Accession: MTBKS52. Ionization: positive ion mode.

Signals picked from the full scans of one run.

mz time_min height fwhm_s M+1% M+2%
489.095 9.12 4.6e1 5 - -
828.278 9.12 2.3e1 3 - -
263.085 9.12 2.2e1 5 - -
829.265 9.12 2.2e1 4 - -
488.259 9.12 4.9e1 3 - -
263.091 9.12 2.3e1 4 - -
288.289 9.14 7.2e1 3 24 -
419.224 9.14 6.0e1 7 - -
487.097 9.14 4.9e1 5 - -
258.243 9.16 3.9e1 6 - -
644.407 9.17 2.0e1 3 - -
115.965 9.18 2.4e1 14 - -
130.967 9.19 4.4e1 25 - -
128.949 9.23 4.7e1 6 - -
409.159 9.24 4.0e1 6 - -
113.964 9.25 5.8e1 88 - -
111.985 9.25 2.6e1 11 - -
169.978 9.25 2.1e1 9 - -
139.988 9.27 2.3e1 12 - -
186.958 9.39 4.4e1 15 - -
316.279 9.49 3.5e1 7 32 -
115.964 9.49 2.2e1 5 - -
186.956 9.51 3.3e1 5 - -
186.961 9.55 4.2e1 6 - -
139.988 9.56 2.9e1 15 - -
115.963 9.60 2.1e1 3 - -
186.957 9.64 4.4e1 6 - -
141.958 9.65 3.5e1 6 - -
100.509 9.65 2.5e1 10 - -
333.203 9.70 3.4e1 5 - -
128.948 9.71 4.3e1 5 - -
293.208 9.71 3.4e1 5 - -
275.199 9.71 2.7e1 5 - -
100.506 9.74 2.1e1 6 - -
141.962 9.75 4.4e1 3 - -
139.992 9.78 2.3e1 14 - -
1191.362 9.78 3.5e1 6 78 -
1179.115 9.78 3.4e1 4 138 -
1179.365 9.79 5.6e1 4 33 -
943.890 9.79 4.2e1 5 - -
1191.132 9.79 3.7e1 7 - -
953.485 9.79 3.1e1 8 44 -
944.300 9.79 2.6e1 3 - -
1191.620 9.79 2.5e1 10 - -
186.956 9.80 3.6e1 4 - -
953.691 9.80 2.8e1 8 - -
953.894 9.80 2.8e1 5 - -
944.093 9.80 2.5e1 7 - -
953.297 9.81 3.1e1 8 - -
943.688 9.81 2.9e1 6 - -
953.086 9.81 2.9e1 7 49 -
943.494 9.81 2.4e1 5 87 -
1191.107 9.82 3.2e1 5 - -
944.292 9.83 2.2e1 3 - -
115.964 9.83 2.0e1 15 - -
183.080 9.88 9.6e1 5 - -
186.957 9.89 3.4e1 17 - -
141.958 9.92 4.0e1 6 - -
141.961 9.93 4.3e1 13 - -
182.983 9.96 2.0e1 4 - -
139.989 10.02 2.5e1 22 - -
130.966 10.03 4.1e1 34 - -
110.017 10.03 3.3e1 21 - -
461.270 10.06 3.9e1 6 33 -
446.250 10.09 6.0e1 5 - -
437.192 10.09 5.4e1 3 - -
158.959 10.11 8.4e1 4 - -
139.990 10.16 2.9e1 11 - -
141.958 10.22 3.4e1 3 - -
115.964 10.22 2.6e1 16 - -
1032.526 10.26 7.2e1 8 62 -
154.989 10.27 2.5e1 4 - -
130.964 10.28 2.6e1 2 - -
674.304 10.31 3.5e1 5 - -
732.784 10.31 2.2e1 4 - -
367.643 10.32 7.3e1 6 40 -
571.233 10.32 7.1e1 5 - -
633.277 10.32 6.1e1 5 - -
1353.742 10.32 5.0e1 3 - -
569.233 10.32 4.8e1 6 - -
1045.497 10.32 3.5e1 6 - -
728.289 10.32 2.5e1 5 - -
1377.715 10.33 8.4e1 5 - -
1042.494 10.33 7.2e1 4 113 -
1370.766 10.33 6.8e1 3 63 -
593.243 10.33 4.2e1 5 - -
615.304 10.33 4.2e1 3 - -
279.228 10.33 2.8e1 3 - -
730.771 10.33 2.8e1 4 - -
406.175 10.33 2.7e1 5 - -
1380.193 10.33 2.5e1 2 - -
734.303 10.33 2.2e1 6 - -
368.140 10.33 9.0e1 7 33 -
673.297 10.33 8.8e1 4 - -
722.427 10.33 8.2e1 5 40 -
1042.508 10.33 6.8e1 3 119 -
1406.647 10.33 6.6e1 3 78 -
243.208 10.33 6.5e1 4 - -
1380.676 10.33 3.6e1 2 117 -
575.261 10.33 3.3e1 4 - -
